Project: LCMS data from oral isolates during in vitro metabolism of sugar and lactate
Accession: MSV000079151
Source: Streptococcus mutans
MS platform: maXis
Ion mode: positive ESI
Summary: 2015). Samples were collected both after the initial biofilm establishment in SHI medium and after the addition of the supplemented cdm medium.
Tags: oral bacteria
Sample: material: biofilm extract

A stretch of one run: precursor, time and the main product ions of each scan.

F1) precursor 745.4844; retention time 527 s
113.0219 [912] 130.0685 [953] 169.1313 [1136] 220.9285 [1034] 349.1432 [1136] 365.2076 [2069] 384.9933 [1136] 406.2725 [1014] 408.3129 [953] 469.0336 [933] 494.8080 [994] 516.8420 [1055] 534.8957 [1095] 549.3503 [1825] 569.1758 [953] 572.3740 [1014] 574.8018 [1297] 582.2693 [994] 597.1544 [1136] 605.8179 [912] 612.9760 [912] 643.9969 [892] 675.9594 [1237] 705.9766 [1014] 718.2379 [1034] 724.0044 [912] 743.4677 [2495] 745.4825 [9999]

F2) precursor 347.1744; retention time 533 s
94.0200 [2158] 97.0290 [1345] 118.0271 [1484] 131.0025 [2922] 143.0205 [1507] 147.0374 [1577] 153.1299 [1671] 156.0323 [1322] 165.0385 [1671] 177.0155 [1623] 191.9789 [1531] 200.0519 [1484] 201.0066 [1438] 203.0302 [2644] 209.0358 [1391] 237.0620 [2737] 245.2334 [1345] 266.1437 [4362] 266.2321 [1507] 267.1507 [1671] 275.1466 [2413] 284.1488 [1391] 289.1560 [1972] 290.1618 [1577] 295.1915 [1531] 313.1989 [1415] 324.0882 [1368] 347.1720 [9999]

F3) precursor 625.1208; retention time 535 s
172.1171 [301] 208.9668 [298] 269.9375 [388] 288.9483 [310] 289.9437 [274] 290.0083 [250] 290.9295 [289] 291.9434 [256] 309.9575 [491] 311.9541 [304] 331.9533 [560] 332.9529 [256] 333.9476 [265] 344.0211 [632] 351.9600 [398] 352.9354 [319] 393.9709 [410] 395.9625 [385] 455.9848 [584] 475.9911 [524] 477.9895 [485] 478.9771 [253] 540.0085 [1535] 541.0055 [596] 558.0179 [783] 559.0149 [364] 622.0281 [9999] 623.0295 [3020]

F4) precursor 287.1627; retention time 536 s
98.9736 [1297] 105.0678 [763] 109.1062 [1221] 120.9640 [801] 123.0788 [954] 131.9752 [878] 135.0751 [859] 139.1086 [1202] 150.0888 [801] 159.1201 [763] 171.1171 [859] 184.8845 [630] 213.1620 [649] 216.9297 [515] 226.0069 [1164] 227.9378 [725] 233.0950 [1202] 243.2242 [1011] 251.1812 [572] 255.2188 [1106] 265.1474 [1030] 267.1539 [782] 269.1484 [1050] 285.2199 [1030] 285.2769 [1145] 287.1604 [9999]

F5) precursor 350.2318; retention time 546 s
148.8941 [405] 154.0853 [1998] 164.9465 [502] 165.0385 [531] 172.9731 [454] 197.1281 [569] 206.9348 [425] 214.0462 [676] 219.1336 [598] 223.0546 [492] 238.9137 [531] 241.9409 [531] 259.9331 [569] 261.0541 [511] 262.1003 [627] 273.1760 [502] 281.1441 [608] 282.0893 [560] 287.2739 [531] 288.8817 [618] 293.1799 [425] 305.9169 [415] 305.9517 [482] 309.2186 [473] 332.0218 [589] 336.1031 [415] 347.7166 [618] 350.2304 [9999]

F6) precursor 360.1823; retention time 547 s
95.0068 [668] 97.0275 [619] 105.0209 [881] 124.9872 [600] 130.9438 [619] 131.0037 [1007] 135.1168 [629] 140.9857 [600] 156.0334 [784] 173.0281 [687] 178.0086 [619] 182.0299 [659] 209.0502 [610] 217.0470 [1374] 227.1212 [639] 230.9476 [639] 233.0351 [1065] 237.0613 [1152] 266.2562 [1355] 279.1549 [2187] 280.1591 [677] 284.2763 [590] 321.2125 [871] 339.1871 [1036] 340.2945 [1181] 346.0524 [610] 357.2970 [852] 360.1795 [9999]

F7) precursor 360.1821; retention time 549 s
99.0073 [924] 109.0294 [956] 119.0184 [1135] 129.0152 [1183] 131.0026 [2544] 135.1191 [891] 140.9881 [908] 170.9923 [972] 201.0045 [1604] 219.0159 [972] 248.9500 [972] 265.2578 [1717] 279.1514 [3015] 280.1559 [989] 315.1332 [924] 321.2049 [1766] 323.0037 [989] 327.0365 [1021] 328.9973 [989] 329.0804 [1183] 339.1812 [1216] 339.6930 [924] 340.2882 [1378] 342.0289 [1199] 343.9529 [989] 349.2959 [972] 358.2759 [940] 360.1785 [9999]

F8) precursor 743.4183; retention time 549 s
247.0390 [198] 275.0391 [236] 282.1229 [258] 333.2433 [180] 361.1181 [212] 384.2715 [187] 403.2178 [183] 411.1329 [258] 424.9716 [229] 444.2613 [233] 489.3076 [183] 498.2184 [282] 504.2318 [212] 529.2788 [236] 543.3313 [187] 547.2708 [459] 548.2708 [321] 629.3393 [205] 677.3669 [480] 678.3668 [356] 691.4303 [191] 697.4055 [194] 699.3391 [282] 705.9703 [183] 715.4193 [349] 716.4144 [438] 717.4171 [258] 743.4129 [9999]

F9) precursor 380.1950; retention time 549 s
117.0196 [535] 147.0350 [922] 165.0437 [633] 171.0521 [676] 187.0912 [535] 189.0836 [507] 191.0651 [479] 197.0975 [486] 203.0181 [563] 205.1073 [1760] 210.1048 [472] 214.1191 [507] 226.0668 [486] 249.0882 [556] 264.1116 [627] 265.1054 [500] 279.1494 [1465] 282.1208 [1788] 283.1274 [894] 284.1154 [535] 294.1761 [951] 318.2179 [472] 339.2249 [662] 340.2939 [507] 360.0071 [549] 360.1759 [6274] 360.6791 [1852] 380.1902 [9999]

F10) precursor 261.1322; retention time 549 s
174.0323 [565] 184.9793 [565] 193.9169 [702] 203.1456 [579] 220.0185 [537] 221.1446 [510] 222.1787 [744] 237.9765 [1005] 238.9538 [675] 242.9668 [579] 245.1930 [565] 259.1125 [716] 259.2215 [716] 259.2884 [537] 261.1317 [9999]

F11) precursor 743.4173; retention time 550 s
173.1382 [319] 191.1142 [290] 282.1232 [314] 322.3067 [389] 367.1183 [290] 369.0695 [372] 375.2473 [296] 401.2621 [418] 418.1845 [308] 460.2269 [302] 473.2500 [314] 498.2238 [308] 545.1306 [302] 547.2515 [464] 547.3121 [372] 548.2598 [418] 555.3096 [308] 555.8187 [406] 560.2332 [395] 614.1299 [348] 655.8594 [354] 691.5247 [290] 699.3814 [308] 715.4235 [517] 716.3967 [319] 725.3998 [290] 741.4374 [302] 743.4106 [9999]

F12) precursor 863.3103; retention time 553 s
135.0058 [768] 242.2834 [9125] 243.2904 [2093] 262.9550 [572] 304.6965 [889] 309.8911 [663] 477.9939 [783] 498.9117 [708] 539.8046 [648] 564.8116 [648] 575.1838 [572] 596.7997 [602] 621.6741 [738] 621.9222 [813] 622.0306 [9999] 623.0334 [1761] 696.9728 [632] 728.8000 [753] 742.9879 [768] 752.8391 [663] 765.2361 [798] 769.7682 [617] 770.0112 [708] 770.8073 [648] 773.7600 [648] 822.0330 [798] 822.8549 [617] 843.0613 [648]

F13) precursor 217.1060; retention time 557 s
99.9800 [366] 114.0908 [732] 114.9982 [823] 134.8809 [771] 139.0734 [837] 152.9477 [536] 156.9884 [941] 161.9594 [967] 170.0618 [863] 170.9610 [510] 180.0376 [536] 183.0813 [588] 194.9742 [784] 198.9571 [549] 210.9045 [614] 215.0607 [693] 217.1037 [9999]

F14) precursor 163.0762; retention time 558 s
101.9477 [3271] 105.0413 [2469] 119.9658 [1543] 128.0472 [3457] 132.0689 [2900] 134.0923 [5864] 135.1022 [6664] 146.1024 [4875] 149.1244 [9999] 161.1018 [3642] 163.0732 [2531]

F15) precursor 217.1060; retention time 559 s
98.9577 [314] 101.9477 [466] 158.9594 [512] 173.0909 [710] 174.0794 [524] 174.9935 [594] 198.9682 [326] 208.9465 [524] 217.1041 [9999]

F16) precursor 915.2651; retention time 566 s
60.0763 [261] 135.0035 [331] 181.0244 [255] 274.0222 [312] 289.2067 [331] 294.2401 [9999] 294.8053 [325] 295.2421 [2619] 378.1476 [287] 449.0961 [389] 463.8416 [344] 505.8748 [370] 517.4441 [395] 577.7880 [255] 615.3436 [268] 631.4779 [261] 644.0103 [3589] 644.4821 [274] 645.0096 [829] 689.9971 [344] 718.8676 [370] 744.3174 [535] 758.9838 [287] 779.0502 [255] 783.4391 [331] 856.0140 [433] 871.6843 [268] 894.9768 [357]

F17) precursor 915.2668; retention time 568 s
95.0087 [383] 200.9495 [366] 206.9465 [575] 294.2410 [9999] 294.3335 [475] 295.2411 [2015] 296.2467 [483] 297.1292 [408] 310.9641 [433] 406.1403 [375] 411.1530 [375] 428.4166 [341] 480.3157 [416] 550.2209 [400] 552.7869 [566] 578.1420 [366] 617.1616 [333] 629.4490 [341] 644.0108 [1357] 644.1385 [500] 645.0282 [358] 651.5188 [525] 701.3667 [375] 712.3618 [475] 798.6752 [408] 847.9510 [483] 884.7240 [350] 896.7399 [383]

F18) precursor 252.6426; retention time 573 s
110.9748 [2169] 118.9194 [3935] 135.1214 [2129] 136.9313 [9999] 137.0251 [1485] 140.9172 [2851] 144.1461 [1606] 145.0651 [2771] 154.9391 [1927] 163.0732 [2490] 170.0073 [1687] 172.9440 [2248] 174.9523 [3093] 190.9683 [1767] 191.1829 [2129] 192.9647 [1526] 193.1278 [1687] 204.9243 [2369] 211.9579 [1285] 220.0657 [2890] 220.1129 [2369] 228.9485 [2771] 228.9696 [2088] 228.9937 [3174] 231.0250 [2088] 231.9273 [1687] 237.9550 [1526] 239.1384 [1767]

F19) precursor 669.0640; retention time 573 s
133.0857 [1128] 177.1123 [1061] 188.1024 [1061] 221.1328 [943] 243.1001 [842] 258.2770 [859] 263.1647 [892] 325.2065 [1296] 328.1855 [1027] 365.0848 [859] 365.1360 [9999] 366.1376 [3249] 367.1416 [1431] 451.1523 [1279] 451.6639 [1145] 460.1499 [875] 476.0030 [1027] 505.2751 [959] 507.3261 [892] 508.0615 [1111] 536.2638 [1061] 552.2629 [909] 596.3281 [909] 645.0278 [1111] 646.3932 [859] 665.2707 [1077] 667.0377 [976] 669.0582 [2424]

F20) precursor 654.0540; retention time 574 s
219.1220 [4274] 243.1498 [4274] 244.1128 [4349] 254.1327 [4579] 259.1189 [4427] 274.8431 [4961] 282.2801 [4349] 311.2625 [4731] 316.8526 [5570] 345.8638 [4809] 365.1339 [5647] 367.1564 [4504] 377.2348 [4427] 493.2821 [5343] 495.2625 [4579] 573.3239 [5188] 581.0072 [4961] 582.1159 [5038] 587.8198 [4883] 610.3577 [4504] 610.6970 [4883] 616.1624 [4656] 617.1568 [7630] 617.3298 [4274] 630.7479 [4504] 632.0782 [5802] 652.0360 [4349] 652.3824 [9999]

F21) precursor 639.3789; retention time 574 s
124.0833 [1327] 133.0848 [3220] 146.0929 [1411] 147.1098 [1200] 165.0872 [1600] 189.1575 [1284] 199.0919 [1452] 199.1228 [1348] 243.1481 [1305] 287.1762 [1494] 291.2354 [1305] 298.1627 [1642] 313.2741 [1368] 314.1659 [1389] 317.1963 [1368] 317.8559 [1263] 333.2162 [2420] 334.2269 [1263] 359.1881 [1200] 365.1334 [6127] 366.1336 [1831] 502.0817 [1284] 552.3752 [1789] 552.9647 [1452] 603.8212 [1473] 637.3930 [1726] 637.7106 [1705] 639.3699 [9999]

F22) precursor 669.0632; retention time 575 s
135.0012 [1399] 195.0548 [1166] 220.8547 [1376] 237.1820 [1678] 325.2034 [1166] 327.2345 [1771] 331.9459 [1352] 334.1614 [1376] 337.2609 [1282] 340.8852 [1119] 363.1860 [1142] 365.1352 [9999] 366.1455 [1935] 367.1602 [1235] 380.1821 [1584] 393.2691 [1235] 581.0024 [1235] 602.1597 [1305] 624.7096 [1189] 624.9932 [1561] 625.0380 [1282] 625.6899 [1492] 630.1951 [2937] 646.3326 [1142] 647.5474 [1328] 665.3324 [1258] 666.3389 [1282] 669.0646 [4055]

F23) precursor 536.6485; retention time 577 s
124.0811 [3732] 144.0769 [3291] 147.0856 [3544] 177.1149 [5188] 188.1052 [3987] 198.9515 [3416] 219.1102 [4430] 221.1387 [6012] 232.1275 [4430] 298.1696 [4238] 320.9503 [3291] 373.1217 [3416] 402.1514 [3861] 447.9160 [3291] 458.7806 [3987] 469.2665 [4745] 472.8820 [3353] 473.2629 [3732] 491.1980 [4556] 492.0629 [3416] 498.0185 [3987] 512.5980 [3353] 522.9501 [4368] 528.2701 [3924] 529.2861 [4176] 534.6375 [4745] 534.9751 [8100] 536.6446 [9999]

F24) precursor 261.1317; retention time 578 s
136.0762 [643] 160.0655 [586] 184.9387 [743] 189.1356 [757] 191.0619 [914] 194.9909 [785] 203.1505 [829] 220.9346 [471] 222.1847 [729] 224.8417 [600] 236.9062 [957] 239.9732 [486] 240.1952 [671] 243.0319 [557] 255.9921 [900] 258.9172 [700] 259.2805 [1786] 261.1308 [9999]

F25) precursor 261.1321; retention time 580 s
147.1145 [833] 161.1020 [555] 172.1131 [695] 203.1403 [525] 210.9681 [494] 214.9265 [1142] 218.9393 [756] 222.1875 [710] 225.9082 [926] 233.1686 [386] 237.0042 [1065] 259.1477 [463] 259.2831 [1343] 261.1287 [9999]

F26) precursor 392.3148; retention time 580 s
120.9800 [1231] 149.0253 [2268] 167.0311 [1274] 169.0977 [1123] 174.9786 [1577] 232.9225 [1102] 233.0791 [907] 249.2420 [1361] 251.1844 [972] 279.9775 [1188] 280.0308 [1426] 301.2151 [2159] 307.9217 [907] 309.1767 [907] 309.9225 [842] 317.3734 [886] 332.9429 [864] 338.0031 [1533] 344.9316 [1102] 345.2236 [1123] 349.0213 [1684] 354.2751 [864] 356.1055 [1468] 358.0121 [1339] 381.7785 [1144] 385.8490 [1382] 389.2829 [1058] 392.3141 [9999]

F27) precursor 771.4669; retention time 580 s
111.0691 [509] 117.0927 [651] 154.9875 [702] 177.1131 [773] 221.1397 [763] 243.1466 [661] 261.2182 [529] 266.1757 [559] 291.2375 [702] 313.2705 [600] 335.2536 [722] 358.2193 [559] 365.1329 [671] 391.3454 [620] 397.7494 [549] 428.1210 [549] 471.6967 [509] 551.6409 [804] 556.1374 [509] 619.8738 [529] 670.1354 [671] 687.4899 [651] 735.8765 [570] 768.4529 [1119] 768.9687 [1861] 769.4421 [763] 769.9660 [570] 771.4577 [9999]

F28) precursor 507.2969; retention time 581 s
146.0904 [1961] 147.0807 [1037] 163.1037 [893] 177.1115 [1467] 188.1078 [1069] 198.9715 [989] 199.1202 [1148] 227.1362 [877] 247.1288 [893] 247.1976 [1100] 267.0823 [1037] 269.1451 [941] 270.1353 [989] 275.8171 [1037] 281.1775 [1244] 303.8470 [1228] 320.1697 [1116] 364.1839 [941] 383.1445 [973] 422.9921 [1005] 428.6512 [1180] 441.1433 [1084] 456.8768 [893] 462.8902 [893] 471.2601 [1212] 498.2892 [1037] 505.2877 [2312] 507.2909 [9999]

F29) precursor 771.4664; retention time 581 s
133.0806 [1499] 193.0586 [878] 265.1765 [987] 270.9831 [896] 291.2384 [933] 292.2402 [933] 308.9002 [1042] 365.1401 [1590] 366.1482 [1334] 371.1635 [878] 385.0948 [1152] 409.2906 [1535] 410.2534 [859] 425.3325 [1023] 429.9171 [896] 486.8275 [896] 507.2855 [859] 568.8624 [896] 614.0505 [933] 629.8981 [1279] 705.1293 [987] 718.6965 [933] 725.8207 [1078] 727.4677 [1023] 734.3762 [896] 768.4431 [878] 769.4727 [1060] 771.4601 [9999]

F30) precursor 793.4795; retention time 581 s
135.0011 [1308] 163.1087 [1449] 216.9384 [1028] 228.1361 [2009] 270.9733 [1005] 278.1721 [1589] 292.2402 [1052] 423.1271 [1005] 434.8831 [1332] 443.0976 [1191] 449.2772 [1355] 490.8934 [1052] 582.8889 [1075] 655.0181 [1075] 735.4391 [1075] 743.1989 [1075] 748.0681 [1285] 749.4391 [1098] 750.4596 [1028] 756.7424 [1028] 760.4315 [1075] 771.9724 [1145] 772.8518 [1075] 790.9545 [1753] 791.2791 [1052] 791.3569 [1262] 791.5161 [1426] 793.4717 [9999]
